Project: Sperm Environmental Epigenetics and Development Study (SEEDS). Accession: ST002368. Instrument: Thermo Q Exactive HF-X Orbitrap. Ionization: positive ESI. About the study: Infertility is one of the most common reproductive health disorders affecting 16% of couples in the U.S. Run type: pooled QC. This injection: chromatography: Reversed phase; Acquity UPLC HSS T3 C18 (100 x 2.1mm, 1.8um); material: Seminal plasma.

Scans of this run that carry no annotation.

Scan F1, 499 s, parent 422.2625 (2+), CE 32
84.0806 12
86.0964 47
96.0445 23
120.0803 14
129.1025 27
142.0499 100
215.1399 19
243.1315 13
386.2332 15
404.2448 57

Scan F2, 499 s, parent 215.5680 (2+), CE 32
84.0445 100
84.0807 86
99.0807 62
127.1240 43
168.9248 70
182.9025 81
182.9415 88
186.9352 45
188.0249 44
200.9517 60

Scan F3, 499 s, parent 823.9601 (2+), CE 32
120.0809 39
129.1023 25
147.0767 9
165.1021 16
216.0973 6
240.1340 6
276.1345 26
660.3619 5
750.9288 6
823.9539 100

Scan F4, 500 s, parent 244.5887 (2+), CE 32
70.0651 31
84.0447 100
113.0344 24
120.0810 25
181.9161 34
185.9102 24
202.1315 30
218.8693 42
220.8849 38
229.9324 27

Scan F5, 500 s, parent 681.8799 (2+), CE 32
102.0552 18
110.0714 100
120.0818 32
129.1028 34
136.0763 35
140.3475 13
199.1818 13
201.1230 53
460.2818 22
681.8807 94

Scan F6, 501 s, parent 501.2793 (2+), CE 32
72.0808 100
86.0965 44
90.0550 11
101.0711 10
185.1649 15
189.1238 13
483.2539 10
501.2735 13
700.3518 15
813.4384 9

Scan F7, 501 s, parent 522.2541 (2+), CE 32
201.1232 22
212.1397 37
239.1017 21
240.1342 26
256.1281 48
284.1251 33
532.2725 50
661.3172 78
760.3825 100
761.3895 27

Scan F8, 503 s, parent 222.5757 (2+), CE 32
84.0445 14
119.0310 2
128.0363 3
172.0284 4
190.0382 2
207.0322 8
209.0111 3
215.5683 6
225.0431 100
227.0220 11

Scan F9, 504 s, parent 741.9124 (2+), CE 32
129.1024 44
130.0501 6
147.0766 11
197.1284 5
216.0978 5
240.1343 11
577.3344 5
595.3449 9
694.4128 6
741.9155 100

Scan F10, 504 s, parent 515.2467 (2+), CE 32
72.0809 100
108.0810 16
212.1394 24
256.1285 51
284.1226 26
398.1981 32
399.2001 29
532.2739 82
647.3007 63
746.3661 68

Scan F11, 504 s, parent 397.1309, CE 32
138.0525 50
139.0552 17
281.0919 7
282.0922 21
299.1005 40
300.1033 100
317.0828 13
343.0974 12
361.1085 19
379.1206 54

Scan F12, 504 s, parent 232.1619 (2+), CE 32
84.0806 35
85.0287 25
121.0853 26
143.0705 22
183.9125 46
193.1284 26
201.0454 23
214.1516 100
214.6530 26
223.1572 35

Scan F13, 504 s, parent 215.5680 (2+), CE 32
84.0448 50
84.0810 67
84.9599 59
99.0802 100
168.9263 69
182.9026 73
182.9414 92
185.9055 43
186.9352 50
200.9512 63

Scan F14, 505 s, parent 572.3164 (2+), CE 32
84.0443 8
86.0965 20
87.0552 13
101.0710 9
133.0610 100
185.1644 10
215.1012 9
232.1300 36
813.4330 12
912.5139 9

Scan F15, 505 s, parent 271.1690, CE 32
84.9600 59
117.0706 40
131.0846 51
171.0639 82
200.9179 56
225.1628 63
235.1444 38
253.1613 53
256.9073 100
257.9055 70

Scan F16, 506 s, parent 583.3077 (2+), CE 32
86.0964 56
101.0708 21
110.0714 25
133.0609 36
185.1649 55
213.1594 26
468.2295 18
525.2880 100
825.3987 31
953.4643 29

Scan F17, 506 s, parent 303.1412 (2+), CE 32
216.8824 6
257.1944 15
257.6967 10
270.9167 13
274.8526 7
280.1963 38
288.9267 18
525.2921 27
583.2949 100
584.2937 27

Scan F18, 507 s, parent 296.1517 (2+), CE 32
84.0439 8
130.0501 11
265.0196 4
281.0515 12
281.9079 5
283.0297 12
296.1513 100
299.0609 50
569.3141 75
570.3113 18

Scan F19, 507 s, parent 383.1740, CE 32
110.0707 18
178.1835 15
182.2216 17
291.2286 16
301.7150 19
303.1266 32
321.1334 21
329.1441 23
365.1638 100

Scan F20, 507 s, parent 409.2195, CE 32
50.6006 2
120.5839 2
391.2103 10
409.2229 100

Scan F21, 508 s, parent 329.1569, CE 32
72.9328 10
98.9845 43
123.0419 18
137.0574 17
183.0626 24
197.0760 17
255.1195 27
329.1536 100

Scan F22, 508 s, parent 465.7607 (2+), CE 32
72.0808 85
86.0967 86
110.0716 100
118.0853 98
133.0621 87
246.3512 58
557.7255 61
583.6148 61

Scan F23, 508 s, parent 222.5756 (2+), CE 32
84.0447 2
207.0325 6
209.0105 2
225.0430 100
227.0220 10

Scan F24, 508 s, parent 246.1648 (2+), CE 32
167.9173 7
183.9122 100
185.9270 14
199.9433 29
201.9221 25
203.9381 13
213.9598 31
217.9534 47
231.9682 24
302.8034 6

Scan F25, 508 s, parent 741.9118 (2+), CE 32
110.0714 100
129.1023 12
195.0872 16
269.1606 9
381.1680 23
437.7144 12
720.5553 11
736.5836 10
738.0807 9
761.3331 8

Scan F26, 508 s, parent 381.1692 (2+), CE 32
86.0964 29
110.0714 64
195.0883 12
196.0956 57
210.0928 35
238.6034 30
267.1142 42
309.6588 22
323.6577 12
381.1719 100

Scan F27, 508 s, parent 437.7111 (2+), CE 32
86.0964 69
110.0714 47
196.0956 26
210.0928 19
238.6037 14
267.1140 24
309.6584 13
381.1697 100
381.6704 32
761.3375 11

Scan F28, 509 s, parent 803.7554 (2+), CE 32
120.0809 97
129.1023 100
136.0766 88
381.1699 65
439.2346 47
694.3577 56
744.3824 71
759.3768 92
800.4380 46
800.9163 59

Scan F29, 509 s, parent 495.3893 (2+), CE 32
69.0696 14
72.0810 28
84.0453 17
86.0965 97
110.0714 100
381.1718 35
381.6770 14
419.8546 26
464.3032 15
481.8908 25

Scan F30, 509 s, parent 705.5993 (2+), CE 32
101.0716 14
110.0708 100
120.0815 14
129.1034 24
130.0487 15
136.0757 18
185.1657 19
201.1239 15
826.1250 14
863.4462 14

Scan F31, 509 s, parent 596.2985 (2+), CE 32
84.0443 9
86.0966 50
110.0715 100
196.0955 7
269.1607 15
381.1681 21
437.7114 12
487.2479 8
596.3021 75
923.4446 10

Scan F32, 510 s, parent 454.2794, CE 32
70.9525 10
72.9377 14
190.8727 11
208.8837 20
308.9349 12
338.1974 19
377.8652 12
425.8650 11
454.2807 100

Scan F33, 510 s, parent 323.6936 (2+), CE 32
72.0810 100
110.0715 67
208.8829 43
213.0985 45
218.8687 41
305.1747 46
308.9371 43
317.2134 30
426.2792 42
529.3005 40

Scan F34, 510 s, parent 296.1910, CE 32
84.0448 45
130.0508 53
195.8743 40
201.8639 35
225.8869 44
251.8642 33
265.0229 30
281.0512 99
281.9113 39
283.0302 100

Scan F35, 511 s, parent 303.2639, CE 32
120.1015 3
127.1119 5
184.1698 100
303.2638 14

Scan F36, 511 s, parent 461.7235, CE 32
84.0813 81
110.0712 96
299.2030 100

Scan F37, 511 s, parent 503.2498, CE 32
84.0807 2
129.1019 3
152.0158 2
152.0278 2
152.0569 100
153.0603 24
467.2200 2
485.2468 6

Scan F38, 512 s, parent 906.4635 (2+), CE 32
129.1023 53
136.0756 34
226.1215 32
233.1649 75
261.1603 31
389.2118 38
503.2550 50
666.3211 100
765.3896 43
906.4521 55

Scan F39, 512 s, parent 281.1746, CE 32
67.0541 32
81.0701 41
95.0489 33
111.0442 63
151.1119 65
165.1282 40
217.1598 37
235.1698 86
245.1530 54
263.1642 100

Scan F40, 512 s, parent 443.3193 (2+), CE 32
84.0812 67
112.1128 51
129.1385 16
321.1544 31
377.1616 24
385.6738 17
425.3098 43
425.8059 29
434.3115 100
434.8142 44

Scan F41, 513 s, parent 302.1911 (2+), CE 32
110.0717 57
112.2845 40
131.3355 41
184.1700 52
256.1869 100
270.9213 52
279.1879 85
279.6885 45
287.8574 60
288.9284 66

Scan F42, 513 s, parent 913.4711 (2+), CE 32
129.1024 54
136.0759 37
233.1650 71
261.1604 37
389.2128 38
503.2558 50
666.3207 100
765.3891 50
904.9520 32
913.4599 43

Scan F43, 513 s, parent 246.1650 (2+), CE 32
168.9243 8
183.9122 100
185.9278 13
199.9433 33
201.9230 22
203.9380 13
213.9590 33
217.9538 48
231.9698 24
237.1587 10

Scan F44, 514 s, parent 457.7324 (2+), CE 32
72.0808 100
201.1227 15
212.1398 16
239.1011 18
256.1279 41
403.2301 42
405.7010 16
532.2725 56
631.3400 78
632.3405 17

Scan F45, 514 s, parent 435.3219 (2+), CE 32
72.0808 42
84.0801 49
86.0971 34
112.1128 100
129.1398 50
299.1996 48
335.1978 55
426.3146 33
519.4255 40
535.4233 34

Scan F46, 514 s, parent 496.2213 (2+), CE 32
86.0964 91
110.0713 86
129.1022 48
187.1075 100
201.1230 69
412.2034 35
419.8515 56
463.8751 38
481.8854 56
777.3355 38

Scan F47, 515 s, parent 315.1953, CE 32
131.0856 12
157.1013 12
197.1345 12
237.1675 14
255.1758 15
257.1544 13
269.1926 16
279.1748 16
297.1848 56
315.1982 100

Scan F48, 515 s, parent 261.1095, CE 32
67.0541 1
84.0804 2
84.9587 4
119.0853 2
133.0997 1
135.0118 3
153.0217 2
204.9384 2
243.1308 3
261.1120 100

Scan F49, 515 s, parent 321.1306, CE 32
222.8839 3
302.7757 4
303.1568 3
321.1275 100

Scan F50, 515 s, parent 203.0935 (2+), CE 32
84.9599 13
112.1121 61
129.1388 100
143.0858 4
157.1017 5
170.9921 5
175.1137 4
185.0079 4
185.0951 7
189.0047 13

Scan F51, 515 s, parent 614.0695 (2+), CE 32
86.0961 62
110.0717 100
444.2850 59
609.8090 70
610.0577 49
745.7269 54
751.3953 91
751.7279 99
752.0597 56
784.0621 52

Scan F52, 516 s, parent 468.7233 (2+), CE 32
190.8717 17
208.8829 28
215.0757 13
280.9410 35
308.9332 28
352.2129 45
382.2039 16
446.7315 100
447.2285 35
450.2846 19

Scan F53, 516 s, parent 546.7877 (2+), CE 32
84.0446 21
86.0966 100
110.0716 20
129.1030 20
136.0760 92
165.0555 25
182.0802 40
279.0989 21
296.1214 36
514.2778 20

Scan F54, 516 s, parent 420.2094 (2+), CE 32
81.0696 40
84.0436 23
99.0809 23
116.8295 23
119.2739 22
144.3067 22
152.1067 24
304.1905 29
402.2676 100
512.6327 25

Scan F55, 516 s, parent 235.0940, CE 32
72.9381 6
84.9601 14
93.0701 6
121.1021 8
135.1222 6
188.9696 9
189.0450 14
207.0556 9
220.9867 17
235.0903 100

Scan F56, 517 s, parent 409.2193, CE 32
181.0605 2
391.2092 5
409.2232 100

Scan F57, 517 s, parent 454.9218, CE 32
81.0698 53
86.0960 53
130.0490 52
201.1248 100
302.7998 51
337.1816 62
338.1955 50
355.1856 87
419.1536 60
437.1513 50

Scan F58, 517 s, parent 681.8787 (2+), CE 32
110.0715 100
120.0809 68
129.1034 44
136.0763 44
201.1244 57
379.2012 27
460.2810 44
673.3427 24
681.8687 64
729.8623 27

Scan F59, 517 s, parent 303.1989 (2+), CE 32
52.4074 32
56.6933 38
184.1718 71
243.4970 37
260.9335 43
270.9206 99
274.8549 49
280.1968 47
288.9280 100
525.6533 36

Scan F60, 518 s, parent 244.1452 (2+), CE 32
84.9599 42
85.0284 54
162.1117 45
181.9168 100
185.9100 78
197.9462 40
200.0123 48
218.8703 54
220.8836 41
229.9329 46

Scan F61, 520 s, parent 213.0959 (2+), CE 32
88.0755 42
110.0716 21
159.0147 21
168.0804 37
168.9748 31
183.9118 67
186.0802 53
195.0853 99
198.9865 83
204.0912 100

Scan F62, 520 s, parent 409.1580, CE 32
391.2071 100

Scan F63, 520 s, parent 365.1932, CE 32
86.0964 1
100.9496 1
144.8329 1
218.8688 3
329.1754 1
336.9323 4
347.1842 6
365.1935 100

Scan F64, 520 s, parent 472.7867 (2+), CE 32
84.0809 9
86.0965 23
101.0710 10
129.1024 42
187.1442 100
215.1391 32
242.1866 11
243.1346 9
375.2237 7
730.4347 15

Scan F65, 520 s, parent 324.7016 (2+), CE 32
72.0807 11
110.0716 4
148.0757 100
149.0785 8
202.8746 5
220.8838 4
271.1705 4
289.1777 4
301.6994 6
428.2864 4

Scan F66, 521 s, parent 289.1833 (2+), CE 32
87.0556 29
217.1220 24
218.6511 29
227.6568 100
228.1587 28
236.6616 23
250.6593 23
271.1703 24
417.3109 21
463.3154 25

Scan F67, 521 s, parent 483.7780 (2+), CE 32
86.0966 36
129.1031 21
187.1444 96
200.0554 26
201.1236 36
215.1384 20
465.2697 31
483.7783 100
561.6624 22
752.4133 41

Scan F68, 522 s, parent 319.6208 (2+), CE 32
84.0439 35
86.0959 41
202.8732 77
218.8688 90
220.8838 100
264.1042 66
283.2033 34
301.2170 91
319.6198 93
322.9499 45

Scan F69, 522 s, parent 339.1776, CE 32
84.0807 4
110.0716 4
202.8735 6
302.7906 4
310.9330 6
321.1697 6
339.1798 100

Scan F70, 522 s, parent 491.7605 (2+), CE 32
84.0808 6
86.0967 12
110.0711 18
156.0774 16
187.1444 10
346.6899 9
347.1893 7
382.2221 9
469.7467 22
491.7616 100

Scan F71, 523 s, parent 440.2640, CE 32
116.0346 13
190.8717 13
297.8186 16
422.2620 14
440.2684 100

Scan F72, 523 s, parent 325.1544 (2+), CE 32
81.0699 4
202.8739 5
220.8806 5
271.1679 6
289.1811 6
296.9543 6
325.1555 100
569.3143 9
627.3168 26
628.3254 7

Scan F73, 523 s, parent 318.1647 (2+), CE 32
85.0287 2
202.8728 2
218.8685 2
220.8826 2
300.2018 4
318.1632 100
322.9504 2
613.3412 40
613.5663 2
614.3441 10

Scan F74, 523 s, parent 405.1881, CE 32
279.0919 3
331.1211 3
387.1525 22
405.1868 100

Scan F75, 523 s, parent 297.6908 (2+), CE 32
130.0499 23
253.8659 16
265.0191 28
279.1743 15
281.0511 85
282.0530 18
283.0306 81
284.0301 17
300.0619 100
419.3281 17

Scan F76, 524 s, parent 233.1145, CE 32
84.9597 23
100.9914 12
155.0380 26
173.0484 83
189.0154 20
191.0593 16
201.0465 100
205.0119 31
219.0226 53
233.1147 60

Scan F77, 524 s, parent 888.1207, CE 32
84.0436 29
86.0961 85
110.0714 100
120.0806 93
129.1035 40
201.1237 62
215.9911 32

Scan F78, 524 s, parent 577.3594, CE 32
70.0654 18
86.0966 51
98.0984 17
110.0717 56
375.1773 18
396.1815 18
577.3641 100

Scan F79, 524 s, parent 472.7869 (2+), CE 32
84.0447 8
86.0969 11
129.1027 11
130.0502 100
187.1442 28
215.1417 8
372.1568 14
428.2885 11
454.2788 56
455.2867 12

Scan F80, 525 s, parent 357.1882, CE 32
268.1646 6
339.1993 4
357.1929 100

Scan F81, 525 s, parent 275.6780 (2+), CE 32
60.0448 64
84.9604 35
175.8338 26
208.9089 26
232.1807 25
242.9291 39
260.9026 100
261.8992 45
418.2976 32
463.3214 76

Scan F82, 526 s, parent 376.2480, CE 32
159.1189 7
164.1067 9
177.1147 14
249.1750 7
359.6519 6
376.2514 100

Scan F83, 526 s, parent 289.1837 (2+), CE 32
119.0847 28
161.0981 24
177.1294 23
189.0920 64
217.1236 77
242.9310 69
261.1951 22
271.0663 44
271.1713 76
289.1837 100

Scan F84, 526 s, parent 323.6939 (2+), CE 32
72.0808 100
110.0711 45
208.8831 24
213.0984 26
218.8676 28
299.1989 21
300.6888 26
317.2142 23
426.2696 31
529.2960 34

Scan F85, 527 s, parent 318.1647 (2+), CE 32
84.9597 37
129.2512 37
201.8705 36
202.8725 85
218.8678 88
220.8851 96
229.1436 43
304.9431 57
322.9522 76
613.3441 100

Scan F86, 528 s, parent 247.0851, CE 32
84.9597 18
131.0380 36
175.0642 56
184.9119 30
201.0829 15
218.9546 15
219.0903 100
232.9287 20
233.0431 16
247.0851 77

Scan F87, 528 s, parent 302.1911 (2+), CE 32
77.1331 41
82.0768 45
87.5092 43
260.9349 56
270.9195 100
274.8518 95
279.1927 87
287.8612 61
288.9329 94

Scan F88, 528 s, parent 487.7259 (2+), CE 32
86.0965 18
110.0717 29
120.0810 29
137.0462 100
153.0414 21
156.0775 17
297.1855 14
315.1939 51
333.2071 34
469.2489 60

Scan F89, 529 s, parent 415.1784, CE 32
72.0810 47
76.8993 43
84.0448 87
84.0809 69
86.0965 100
130.0498 71
147.0774 88
201.1237 90
229.1160 87

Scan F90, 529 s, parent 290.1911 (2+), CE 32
87.0554 54
205.6621 34
211.1465 55
214.6667 34
219.6597 71
220.1545 45
228.6649 100
233.6584 35
419.3270 36
465.3323 48

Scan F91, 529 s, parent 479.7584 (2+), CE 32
84.0446 34
86.0965 39
102.0549 17
148.0607 29
201.1236 100
229.1185 54
241.0823 18
258.1087 17
328.1868 35
441.2720 16

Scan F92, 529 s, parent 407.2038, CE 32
95.0843 1
159.0739 1
231.0659 1
327.1271 1
345.1355 5
371.1591 1
389.1898 30
407.2020 100

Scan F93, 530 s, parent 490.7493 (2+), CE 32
72.0810 10
86.0965 22
156.1018 9
201.1235 100
229.1187 31
540.2278 16
623.3373 7
653.3121 24
752.3807 38
753.3825 11

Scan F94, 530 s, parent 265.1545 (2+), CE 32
86.0969 25
202.9854 50
220.9959 70
227.4537 29
232.9955 31
249.1173 100
249.6198 27
251.0090 46
256.1506 42
265.1534 87

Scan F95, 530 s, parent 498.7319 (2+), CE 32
84.0445 12
86.0965 8
102.0545 8
289.6646 12
376.6942 9
434.2049 21
434.7074 11
441.2148 14
490.2225 11
498.7320 100

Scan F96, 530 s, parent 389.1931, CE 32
371.1808 2
389.1935 100

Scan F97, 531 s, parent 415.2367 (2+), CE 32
72.0808 17
84.0447 34
86.0966 42
102.0553 14
130.0500 46
147.0771 49
201.1234 100
229.1189 43
258.1092 19
328.1890 28

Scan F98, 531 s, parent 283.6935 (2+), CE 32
56.0499 26
74.0602 74
84.0448 19
170.9146 24
251.0074 21
254.9769 20
301.0630 24
420.3111 35
465.3343 100
466.3376 32

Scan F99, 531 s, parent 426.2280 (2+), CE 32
72.0806 8
86.0964 20
156.1015 9
201.1235 100
202.1268 7
229.1196 17
495.2741 8
524.2659 13
623.3372 54
624.3328 11

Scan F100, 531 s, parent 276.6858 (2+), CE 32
60.0447 94
84.9599 28
190.8742 19
208.8838 34
218.8688 19
235.1692 20
276.6859 21
420.3138 39
465.3334 100
466.3349 23
